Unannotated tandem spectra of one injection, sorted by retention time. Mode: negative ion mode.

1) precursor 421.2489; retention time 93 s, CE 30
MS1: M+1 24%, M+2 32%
347.262, 100 / 365.261, 77 / 255.223, 43 / 283.269, 30 /
349.260, 29 / 365.249, 26 / 349.273, 13

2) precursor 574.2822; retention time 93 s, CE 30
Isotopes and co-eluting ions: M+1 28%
61.989, 100 / 275.200, 9 / 278.218, 8 / 277.211, 5 /
276.200, 3 / 253.087, 2 / 544.310, 1

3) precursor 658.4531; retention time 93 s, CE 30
436.276, 100 / 615.444, 58 / 140.011, 38 / 393.238, 23

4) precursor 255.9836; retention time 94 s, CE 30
61.988, 100

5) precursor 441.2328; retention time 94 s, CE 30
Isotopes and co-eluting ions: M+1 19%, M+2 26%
387.242, 100 / 365.264, 39 / 387.266, 28 / 247.138, 26 /
423.224, 25 / 61.991, 24 / 347.248, 15

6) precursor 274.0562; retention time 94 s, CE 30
194.043, 100 / 61.989, 94 / 194.075, 67 / 150.058, 59

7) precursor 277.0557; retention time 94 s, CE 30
59.012, 100 / 88.005, 73 / 61.988, 61 / 96.960, 26

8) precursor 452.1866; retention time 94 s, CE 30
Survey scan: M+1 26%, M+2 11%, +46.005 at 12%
61.990, 100 / 284.259, 86

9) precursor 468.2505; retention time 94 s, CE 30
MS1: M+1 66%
61.989, 100 / 450.245, 23 / 211.052, 16

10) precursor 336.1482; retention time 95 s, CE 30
256.213, 100 / 274.227, 72 / 336.147, 30 / 246.190, 30 /
278.214, 20 / 219.178, 20 / 164.111, 17 / 255.191, 17 /
190.167, 15 / 266.047, 13 / 59.015, 13 / 61.988, 11 /
202.172, 4

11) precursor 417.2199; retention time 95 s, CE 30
255.231, 100 / 347.259, 29 / 357.196, 12 / 335.225, 12 /
59.014, 8 / 317.224, 6 / 273.221, 4 / 143.032, 3 /
339.191, 3 / 97.032, 3 / 255.205, 3 / 161.042, 2 /
381.270, 2 / 123.044, 1

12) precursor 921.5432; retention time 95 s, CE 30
921.553, 100 / 146.953, 1

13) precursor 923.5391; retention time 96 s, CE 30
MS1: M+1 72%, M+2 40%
923.543, 100 / 891.512, 28 / 835.444, 13 / 811.614, 4 /
365.270, 4

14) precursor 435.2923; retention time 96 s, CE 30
255.235, 100 / 161.045, 16 / 265.148, 7 / 143.037, 7 /
113.024, 5 / 255.212, 4 / 71.012, 2 / 256.238, 2 /
97.025, 2 / 281.090, 1 / 273.218, 1

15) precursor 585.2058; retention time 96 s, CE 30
509.188, 100 / 481.201, 35 / 513.211, 11 / 283.250, 8 /
541.231, 7 / 529.203, 7 / 275.200, 5 / 253.096, 3 /
75.014, 2 / 509.161, 2 / 253.085, 2

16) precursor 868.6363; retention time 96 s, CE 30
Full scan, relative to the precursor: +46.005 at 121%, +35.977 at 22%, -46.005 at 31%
794.564, 100 / 808.613, 97 / 808.650, 75 / 794.595, 60 /
722.473, 19 / 749.519, 16 / 706.472, 15 / 705.495, 15 /
818.596, 12 / 331.255, 8 / 303.231, 7 / 122.981, 5

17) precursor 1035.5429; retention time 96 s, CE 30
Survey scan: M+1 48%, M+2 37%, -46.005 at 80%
1035.558, 100 / 103.001, 13 / 655.348, 11 / 525.280, 10 /
931.509, 10 / 931.541, 10 / 240.054, 8 / 146.967, 6 /
75.008, 5 / 547.233, 5 / 511.283, 2 / 327.231, 2

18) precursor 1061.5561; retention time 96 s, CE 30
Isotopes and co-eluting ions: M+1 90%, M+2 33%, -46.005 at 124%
1061.548, 100 / 103.004, 23 / 957.554, 18 / 397.137, 15 /
655.299, 13 / 301.220, 5 / 673.342, 5 / 957.518, 3

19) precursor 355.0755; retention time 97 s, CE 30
319.226, 100 / 337.245, 6

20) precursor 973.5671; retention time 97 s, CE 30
973.576, 100 / 119.949, 15 / 650.346, 14 / 61.988, 7 /
397.127, 6

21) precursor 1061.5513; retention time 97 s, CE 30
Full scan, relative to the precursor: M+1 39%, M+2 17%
1061.549, 100 / 103.005, 25 / 957.548, 18 / 75.011, 5 /
957.562, 4

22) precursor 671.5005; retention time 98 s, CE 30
671.498, 100 / 61.984, 2

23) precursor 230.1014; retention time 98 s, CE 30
97.032, 100 / 61.990, 27

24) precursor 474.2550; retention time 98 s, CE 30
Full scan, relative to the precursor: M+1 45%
281.243, 100 / 61.991, 39 / 80.913, 18 / 192.009, 9

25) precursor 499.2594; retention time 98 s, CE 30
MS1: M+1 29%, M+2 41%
337.173, 100 / 255.230, 87

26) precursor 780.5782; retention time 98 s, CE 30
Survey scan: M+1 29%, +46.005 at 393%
780.587, 100 / 303.227, 9 / 778.583, 4 / 331.265, 3 /
730.576, 3

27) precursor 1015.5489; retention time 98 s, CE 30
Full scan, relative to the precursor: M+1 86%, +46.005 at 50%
699.356, 100 / 955.540, 51 / 397.127, 48 / 681.343, 46 /
415.151, 21 / 301.226, 9 / 794.569, 7 / 681.313, 7

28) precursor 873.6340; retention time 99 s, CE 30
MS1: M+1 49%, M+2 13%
873.645, 100 / 61.988, 51 / 813.651, 13

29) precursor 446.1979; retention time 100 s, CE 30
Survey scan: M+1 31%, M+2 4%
61.989, 100 / 284.271, 90 / 266.135, 16

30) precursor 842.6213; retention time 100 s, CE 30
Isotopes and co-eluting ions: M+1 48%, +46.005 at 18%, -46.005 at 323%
782.621, 100 / 782.592, 48 / 810.644, 42 / 768.547, 9 /
810.576, 5 / 602.550, 5 / 796.606, 3 / 630.571, 2 /
796.635, 1

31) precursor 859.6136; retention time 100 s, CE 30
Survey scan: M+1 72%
859.620, 100 / 61.989, 57 / 782.601, 42 / 785.629, 16 /
856.877, 14 / 785.607, 10 / 45.993, 4 / 785.591, 3 /
336.223, 2

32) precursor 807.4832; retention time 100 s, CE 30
807.480, 100 / 722.504, 11 / 748.540, 9 / 748.481, 7 /
459.292, 7 / 757.574, 5 / 686.513, 5 / 303.218, 3 /
303.235, 3 / 301.222, 2 / 733.573, 2 / 61.995, 2 /
61.989, 2 / 459.269, 1

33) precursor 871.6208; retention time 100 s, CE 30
811.641, 100 / 61.989, 8 / 810.637, 7 / 871.632, 5 /
782.628, 3 / 811.787, 2 / 709.516, 2 / 708.510, 2 /
649.599, 2 / 811.713, 1 / 631.577, 1

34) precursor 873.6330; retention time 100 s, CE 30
873.640, 100 / 61.989, 71 / 811.653, 6 / 813.647, 5 /
813.670, 4 / 812.647, 3 / 769.605, 3 / 823.601, 3 /
809.634, 1 / 797.632, 1

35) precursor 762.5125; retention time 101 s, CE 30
762.513, 100 / 726.548, 58 / 559.474, 50 / 688.413, 33 /
688.525, 16 / 702.528, 15 / 436.273, 14 / 703.435, 12 /
688.480, 6 / 559.437, 5 / 557.438, 5 / 366.270, 4 /
303.236, 4 / 252.080, 4 / 275.212, 2 / 61.990, 1

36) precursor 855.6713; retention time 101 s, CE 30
781.589, 100 / 795.622, 7 / 780.590, 5 / 778.568, 2 /
808.617, 2 / 793.594, 2 / 780.555, 2 / 809.621, 2 /
303.232, 1 / 795.587, 1 / 809.669, 1 / 61.988, 1

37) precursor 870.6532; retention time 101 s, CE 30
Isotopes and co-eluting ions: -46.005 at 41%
810.644, 100 / 766.573, 2 / 796.573, 2

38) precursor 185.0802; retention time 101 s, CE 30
59.014, 100 / 42.001, 28

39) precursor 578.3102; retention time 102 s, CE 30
282.243, 100 / 281.240, 100 / 299.042, 77 / 61.989, 70

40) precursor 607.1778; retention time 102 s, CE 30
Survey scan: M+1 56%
531.160, 100 / 563.183, 21 / 607.172, 18 / 531.250, 14 /
487.230, 13 / 563.165, 7 / 503.184, 7 / 253.096, 2

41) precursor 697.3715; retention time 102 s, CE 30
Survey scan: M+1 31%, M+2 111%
573.297, 100 / 273.188, 53 / 573.323, 27 / 187.094, 24 /
617.336, 24 / 169.089, 17 / 187.099, 9

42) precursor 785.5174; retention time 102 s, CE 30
722.508, 100 / 782.602, 89 / 785.516, 31 / 604.559, 11 /
602.541, 10 / 782.638, 9 / 782.552, 5 / 725.420, 2 /
303.230, 2

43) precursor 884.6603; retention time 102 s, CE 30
824.653, 100 / 810.638, 17 / 884.649, 13 / 808.649, 9 /
822.598, 7 / 810.525, 6 / 722.515, 5 / 810.606, 4 /
380.129, 3 / 822.630, 3 / 810.560, 3 / 116.932, 2 /
810.582, 1 / 763.557, 1

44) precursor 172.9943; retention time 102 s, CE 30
136.937, 100 / 154.948, 13 / 76.971, 8 / 98.965, 5 /
115.007, 3 / 98.957, 3

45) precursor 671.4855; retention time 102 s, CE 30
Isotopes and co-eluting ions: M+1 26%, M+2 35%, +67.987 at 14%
614.448, 100 / 614.468, 31 / 75.009, 2

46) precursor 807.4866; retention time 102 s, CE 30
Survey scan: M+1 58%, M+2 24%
807.486, 100 / 722.495, 20 / 768.614, 11 / 755.564, 11 /
645.566, 10 / 733.570, 5

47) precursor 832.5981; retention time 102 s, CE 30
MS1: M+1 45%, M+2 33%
832.592, 100 / 796.625, 28 / 780.587, 11 / 484.269, 8 /
750.533, 6 / 824.651, 4 / 796.653, 4 / 750.554, 4 /
748.518, 3 / 782.537, 3 / 782.577, 3 / 770.599, 3 /
758.624, 3 / 616.568, 2 / 758.580, 2 / 711.531, 2 /
61.989, 1 / 758.555, 1 / 758.601, 1 / 755.566, 1

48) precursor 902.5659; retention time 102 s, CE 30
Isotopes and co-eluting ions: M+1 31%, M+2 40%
722.509, 100 / 902.561, 60 / 722.478, 12 / 722.540, 12

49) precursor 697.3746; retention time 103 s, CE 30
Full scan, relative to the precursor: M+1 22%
573.316, 100 / 253.094, 69 / 617.334, 63 / 169.085, 59 /
573.289, 48 / 151.078, 45 / 185.082, 25 / 187.087, 10 /
125.099, 8 / 99.045, 7 / 187.097, 5

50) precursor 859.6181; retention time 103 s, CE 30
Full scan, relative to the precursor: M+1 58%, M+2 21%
859.612, 100 / 61.989, 95 / 785.547, 29 / 785.579, 18 /
799.652, 9 / 255.235, 3 / 755.574, 3

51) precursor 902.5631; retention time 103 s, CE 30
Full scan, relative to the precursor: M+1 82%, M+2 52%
722.504, 100 / 722.534, 37 / 840.582, 4 / 103.005, 3

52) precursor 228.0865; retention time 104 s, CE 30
61.993, 100 / 126.004, 16

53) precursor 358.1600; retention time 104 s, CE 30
169.084, 100 / 61.990, 82 / 71.017, 28 / 143.038, 20 /
141.099, 7 / 59.015, 6 / 97.033, 5

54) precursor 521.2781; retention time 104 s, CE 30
521.279, 100 / 293.252, 65 / 293.239, 26 / 204.248, 7 /
61.986, 5

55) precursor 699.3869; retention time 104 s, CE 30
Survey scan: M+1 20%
169.088, 100 / 397.136, 94 / 187.096, 62 / 415.145, 46 /
275.194, 43 / 573.289, 42 / 496.459, 39 / 573.299, 33 /
169.079, 32 / 301.206, 27 / 614.224, 26 / 301.218, 24 /
575.293, 17 / 235.088, 16 / 97.065, 14 / 161.041, 9 /
125.099, 8 / 95.051, 7 / 255.090, 6 / 59.012, 3

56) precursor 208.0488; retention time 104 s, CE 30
61.990, 100 / 45.993, 54 / 122.971, 53 / 123.036, 35 /
79.969, 28 / 59.018, 18

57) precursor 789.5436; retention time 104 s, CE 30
789.539, 100 / 720.489, 96 / 301.198, 39 / 61.989, 14

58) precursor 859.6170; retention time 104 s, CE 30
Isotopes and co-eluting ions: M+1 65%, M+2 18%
859.626, 100 / 810.647, 93 / 61.989, 75 / 785.553, 24 /
798.619, 6 / 630.580, 6 / 799.647, 4 / 648.609, 4 /
812.642, 3 / 785.616, 3 / 630.605, 2 / 349.194, 2 /
799.618, 1

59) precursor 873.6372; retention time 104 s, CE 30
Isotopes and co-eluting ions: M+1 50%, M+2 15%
873.638, 100 / 61.989, 80 / 813.637, 6 / 823.595, 3 /
810.641, 3 / 812.670, 3 / 812.638, 2 / 813.670, 1 /
363.194, 1

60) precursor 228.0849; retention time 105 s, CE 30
61.988, 100 / 138.021, 12

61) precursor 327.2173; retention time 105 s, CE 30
171.102, 100 / 155.103, 95 / 165.029, 74

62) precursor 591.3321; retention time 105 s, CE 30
564.325, 100 / 531.387, 44 / 591.341, 32 / 253.090, 26 /
275.064, 16 / 273.186, 12 / 335.084, 12 / 591.327, 5 /
255.221, 5 / 59.017, 3 / 355.192, 2 / 103.003, 1

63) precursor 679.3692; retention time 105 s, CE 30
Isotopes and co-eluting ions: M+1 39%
253.086, 100 / 169.088, 89 / 377.247, 37 / 616.228, 16

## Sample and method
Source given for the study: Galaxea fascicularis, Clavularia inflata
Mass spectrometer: ABI Sciex 6600 TripleTOF
Method: HILIC, negative mode
Material: whole coral holobiont
Time: 72 h
Treatment: heat stress (33 °C)
Run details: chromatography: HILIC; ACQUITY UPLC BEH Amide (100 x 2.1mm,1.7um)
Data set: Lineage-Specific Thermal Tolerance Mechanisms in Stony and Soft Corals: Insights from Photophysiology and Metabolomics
